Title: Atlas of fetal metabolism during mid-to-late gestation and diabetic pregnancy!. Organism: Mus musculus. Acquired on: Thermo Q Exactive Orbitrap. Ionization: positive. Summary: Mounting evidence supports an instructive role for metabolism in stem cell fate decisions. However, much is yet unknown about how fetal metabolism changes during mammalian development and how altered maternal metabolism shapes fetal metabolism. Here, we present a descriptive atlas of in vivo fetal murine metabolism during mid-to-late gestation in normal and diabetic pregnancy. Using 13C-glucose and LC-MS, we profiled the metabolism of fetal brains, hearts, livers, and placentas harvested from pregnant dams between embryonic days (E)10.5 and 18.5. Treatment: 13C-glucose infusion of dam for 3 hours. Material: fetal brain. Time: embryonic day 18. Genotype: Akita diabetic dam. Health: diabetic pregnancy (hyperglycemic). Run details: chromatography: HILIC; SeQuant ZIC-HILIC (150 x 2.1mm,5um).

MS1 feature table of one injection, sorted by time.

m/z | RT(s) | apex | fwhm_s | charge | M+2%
200.1124 | 401 | 6.7e4 | 28 | - | -
244.0478 | 401 | 4.3e4 | 22 | - | -
345.1675 | 401 | 3.9e4 | 16 | - | -
277.0884 | 401 | 3.4e4 | 19 | - | -
372.0825 | 401 | 3.3e4 | 19 | - | -
120.0284 | 401 | 3.3e4 | 19 | - | -
184.0894 | 401 | 2.9e4 | 25 | - | -
142.0860 | 401 | 2.6e4 | 44 | - | -
285.1275 | 401 | 2.4e4 | 19 | - | -
416.1543 | 401 | 2.3e4 | 12 | - | -
277.0992 | 401 | 2.2e4 | 13 | - | -
274.1753 | 401 | 2.1e4 | 28 | - | -
274.0907 | 404 | 1.8e5 | 22 | 1 | -
212.1049 | 404 | 1.7e5 | 38 | - | -
406.1306 | 404 | 1.5e5 | 22 | - | -
211.0879 | 404 | 1.5e5 | 19 | - | -
304.0993 | 404 | 1.3e5 | 19 | 1 | -
212.0579 | 404 | 1.3e5 | 22 | - | -
213.0938 | 404 | 1.2e5 | 44 | - | -
212.0640 | 404 | 1.1e5 | 16 | - | -
292.1017 | 404 | 1.1e5 | 22 | - | -
288.1375 | 404 | 8.9e4 | 22 | - | -
384.1484 | 404 | 8.7e4 | 22 | - | -
193.0943 | 404 | 7.8e4 | 31 | - | -
255.1170 | 404 | 7.0e4 | 22 | - | -
411.1598 | 404 | 5.5e4 | 15 | - | -
189.1059 | 404 | 5.2e4 | 19 | - | -
221.0416 | 404 | 5.1e4 | 19 | - | -
209.0682 | 404 | 3.6e4 | 81 | - | -
234.0965 | 404 | 3.4e4 | 28 | - | -
102.0277 | 404 | 3.2e4 | 19 | - | -
423.1814 | 404 | 3.1e4 | 53 | - | -
200.1026 | 404 | 3.0e4 | 22 | - | -
382.1990 | 404 | 2.9e4 | 38 | - | -
280.1089 | 404 | 2.4e4 | 16 | - | -
432.2356 | 404 | 2.4e4 | 44 | - | -
165.0753 | 404 | 2.3e4 | 19 | - | -
266.0296 | 404 | 2.3e4 | 12 | - | -
401.1750 | 404 | 2.1e4 | 22 | - | -
265.1020 | 404 | 2.1e4 | 12 | - | -
191.1100 | 404 | 2.1e4 | 56 | - | -
359.1831 | 404 | 2.0e4 | 12 | - | -
251.0537 | 404 | 1.3e4 | 22 | - | -
429.1701 | 407 | 2.1e5 | 16 | - | -
212.1290 | 407 | 2.0e5 | 35 | - | -
205.1178 | 407 | 1.9e5 | 19 | - | -
176.1277 | 407 | 1.2e5 | 25 | - | -
198.0424 | 407 | 1.1e5 | 19 | - | -
314.0835 | 407 | 1.1e5 | 15 | - | -
302.1435 | 407 | 8.8e4 | 19 | 1 | -
213.0843 | 407 | 8.1e4 | 15 | - | -
503.2067 | 407 | 7.4e4 | 19 | - | -
301.1419 | 407 | 6.9e4 | 28 | - | -
380.1501 | 407 | 6.1e4 | 12 | - | -
212.1082 | 407 | 5.9e4 | 32 | - | -
208.0778 | 407 | 5.1e4 | 19 | - | -
212.1385 | 407 | 4.2e4 | 38 | - | -
102.0665 | 407 | 3.6e4 | 16 | - | -
543.1815 | 407 | 3.6e4 | 15 | - | -
392.1196 | 407 | 3.5e4 | 12 | - | -
313.1223 | 407 | 3.4e4 | 19 | - | -
402.1892 | 407 | 3.3e4 | 12 | - | -
387.0178 | 407 | 3.2e4 | 15 | - | -
210.0967 | 407 | 2.9e4 | 44 | - | -
487.2780 | 407 | 2.8e4 | 16 | - | -
422.1041 | 407 | 2.7e4 | 15 | - | -
231.0969 | 407 | 2.6e4 | 25 | - | -
309.0409 | 407 | 2.1e4 | 19 | - | -
193.1331 | 407 | 2.0e4 | 53 | - | -
327.1023 | 407 | 2.0e4 | 19 | - | -
290.1336 | 410 | 1.7e5 | 19 | 1 | -
302.1336 | 410 | 1.6e5 | 19 | 1 | -
189.0865 | 410 | 1.6e5 | 22 | - | -
233.0624 | 410 | 1.6e5 | 19 | - | -
358.1960 | 410 | 1.4e5 | 22 | - | -
174.0757 | 410 | 1.4e5 | 22 | - | -
181.0327 | 410 | 1.3e5 | 16 | - | -
219.0468 | 410 | 1.3e5 | 13 | - | -
239.1229 | 410 | 6.6e4 | 13 | - | -
84.0448 | 410 | 5.9e4 | 22 | - | -
346.1231 | 410 | 4.9e4 | 16 | - | -
260.1709 | 410 | 4.7e4 | 22 | - | -
219.0970 | 410 | 4.5e4 | 22 | - | -
187.1072 | 410 | 4.4e4 | 22 | - | -
236.0725 | 410 | 4.3e4 | 22 | - | -
176.0913 | 410 | 4.1e4 | 38 | - | -
268.0840 | 410 | 4.0e4 | 16 | - | -
232.0423 | 410 | 4.0e4 | 28 | - | -
245.1125 | 410 | 3.9e4 | 28 | - | -
250.0847 | 410 | 3.9e4 | 13 | - | -
441.1532 | 410 | 3.4e4 | 19 | - | -
474.1596 | 410 | 3.3e4 | 13 | - | -
188.1753 | 410 | 3.0e4 | 44 | - | -
330.1384 | 410 | 2.9e4 | 19 | - | -
230.0265 | 410 | 2.8e4 | 31 | - | -
208.0633 | 410 | 2.7e4 | 16 | - | -
191.1718 | 410 | 2.5e4 | 13 | - | -
135.0664 | 410 | 2.2e4 | 44 | - | -
202.0679 | 410 | 2.1e4 | 15 | - | -
212.0615 | 413 | 2.1e5 | 38 | - | -
272.1425 | 413 | 2.1e5 | 15 | - | -
268.1292 | 413 | 1.8e5 | 12 | - | -
120.0849 | 413 | 9.7e4 | 16 | - | -
120.0562 | 413 | 9.6e4 | 16 | - | -
269.1325 | 413 | 9.4e4 | 12 | - | -
279.0466 | 413 | 8.7e4 | 13 | - | -
120.0725 | 413 | 8.2e4 | 19 | - | -
401.2130 | 413 | 7.2e4 | 22 | - | -
120.0762 | 413 | 6.9e4 | 19 | - | -
148.0600 | 413 | 6.0e4 | 22 | - | -
308.0899 | 413 | 5.9e4 | 41 | - | -
212.0526 | 413 | 4.9e4 | 44 | - | -
212.1110 | 413 | 4.7e4 | 32 | - | -
294.1173 | 413 | 4.0e4 | 19 | - | -
311.1072 | 413 | 3.7e4 | 19 | - | -
123.0551 | 413 | 3.5e4 | 44 | - | -
271.1393 | 413 | 3.3e4 | 12 | - | -
230.0782 | 413 | 3.1e4 | 16 | - | -
265.0844 | 413 | 2.7e4 | 13 | - | -
191.0735 | 413 | 2.3e4 | 16 | - | -
212.1746 | 416 | 1.8e5 | 22 | - | -
212.0112 | 416 | 1.6e5 | 15 | - | -
188.1025 | 416 | 1.6e5 | 19 | - | -
523.0460 | 416 | 1.5e5 | 27 | - | -
383.0852 | 416 | 1.3e5 | 19 | - | -
120.0744 | 416 | 1.1e5 | 22 | - | -
212.0745 | 416 | 5.3e4 | 22 | - | -
212.1156 | 416 | 5.0e4 | 25 | - | -
203.1020 | 416 | 4.9e4 | 12 | - | -
186.1063 | 416 | 2.4e4 | 32 | - | -
343.1523 | 419 | 2.1e5 | 16 | 1 | -
219.1333 | 419 | 1.9e5 | 19 | - | -
280.0910 | 419 | 1.8e5 | 16 | - | -
223.0806 | 419 | 1.4e5 | 16 | - | -
233.1125 | 419 | 1.2e5 | 16 | - | -
385.1526 | 419 | 1.0e5 | 13 | - | -
328.1130 | 419 | 9.3e4 | 12 | - | -
284.0793 | 419 | 6.8e4 | 12 | - | -
370.0936 | 419 | 6.1e4 | 13 | - | -
250.1496 | 419 | 4.9e4 | 13 | - | -
240.1070 | 419 | 3.8e4 | 19 | - | -
110.0713 | 419 | 2.3e4 | 25 | - | -
284.0650 | 422 | 7.8e4 | 12 | - | -
86.0604 | 422 | 6.8e4 | 47 | - | -
311.1344 | 422 | 5.1e4 | 16 | - | -
283.1090 | 425 | 1.7e5 | 15 | - | -
751.0923 | 425 | 1.3e5 | 15 | - | -
126.0315 | 425 | 1.3e5 | 12 | - | -
98.9835 | 425 | 1.2e5 | 12 | - | -
110.0072 | 425 | 1.2e5 | 15 | - | -
86.0960 | 425 | 7.8e4 | 12 | - | -
398.0317 | 429 | 1.9e5 | 24 | - | -
643.1047 | 429 | 1.8e5 | 12 | - | -
876.1053 | 429 | 1.7e5 | 12 | - | -
508.1377 | 429 | 1.6e5 | 18 | - | -
515.2109 | 429 | 1.2e5 | 12 | - | -
633.1513 | 431 | 2.0e5 | 12 | - | -
340.0832 | 431 | 1.7e5 | 15 | - | -
91.2863 | 431 | 1.6e5 | 27 | - | -
90.0778 | 431 | 1.2e5 | 24 | - | -
250.9923 | 431 | 1.2e5 | 15 | - | -
395.0721 | 431 | 1.1e5 | 12 | - | -
249.1551 | 434 | 2.1e5 | 24 | - | -
126.0035 | 434 | 2.0e5 | 18 | - | -
598.0970 | 434 | 1.9e5 | 21 | - | -
723.1107 | 434 | 1.0e5 | 24 | - | -
263.0313 | 437 | 1.9e5 | 15 | - | -
263.2569 | 437 | 1.4e5 | 15 | - | -
90.0645 | 437 | 1.1e5 | 27 | - | -
479.1378 | 440 | 2.0e5 | 18 | - | -
258.0747 | 440 | 1.9e5 | 18 | - | -
90.0457 | 440 | 9.7e4 | 36 | - | -
235.0410 | 443 | 1.8e5 | 12 | - | -
73.7899 | 446 | 1.1e5 | 15 | - | -
115.0501 | 446 | 9.5e4 | 24 | - | -
101.0712 | 452 | 1.9e5 | 27 | - | -
189.1228 | 452 | 1.3e5 | 12 | - | -
433.1042 | 455 | 2.1e5 | 18 | - | -
152.0928 | 455 | 1.5e5 | 15 | - | -
367.1486 | 455 | 1.1e5 | 15 | - | -
768.1189 | 455 | 7.6e4 | 18 | - | -
293.0907 | 458 | 6.3e4 | 12 | - | -
308.2305 | 458 | 6.2e4 | 15 | - | -
79.0217 | 461 | 1.8e5 | 307 | - | -
291.0838 | 461 | 1.5e5 | 24 | - | -
227.1131 | 461 | 1.2e5 | 18 | - | -
615.1718 | 461 | 9.6e4 | 15 | - | -
309.1281 | 461 | 9.6e4 | 21 | - | -
349.1165 | 461 | 9.5e4 | 15 | - | -
266.1226 | 464 | 1.5e5 | 21 | - | -
273.0742 | 464 | 1.1e5 | 23 | - | -
523.1450 | 464 | 1.0e5 | 12 | - | -
616.1703 | 464 | 8.6e4 | 12 | - | -
435.1267 | 464 | 6.9e4 | 18 | - | -
361.1817 | 464 | 6.7e4 | 15 | - | -
330.1412 | 464 | 6.3e4 | 18 | - | -
85.0481 | 464 | 4.4e4 | 18 | - | -
207.1338 | 467 | 1.7e5 | 15 | - | -
104.0560 | 467 | 1.5e5 | 18 | - | -
98.9832 | 467 | 1.3e5 | 12 | - | -
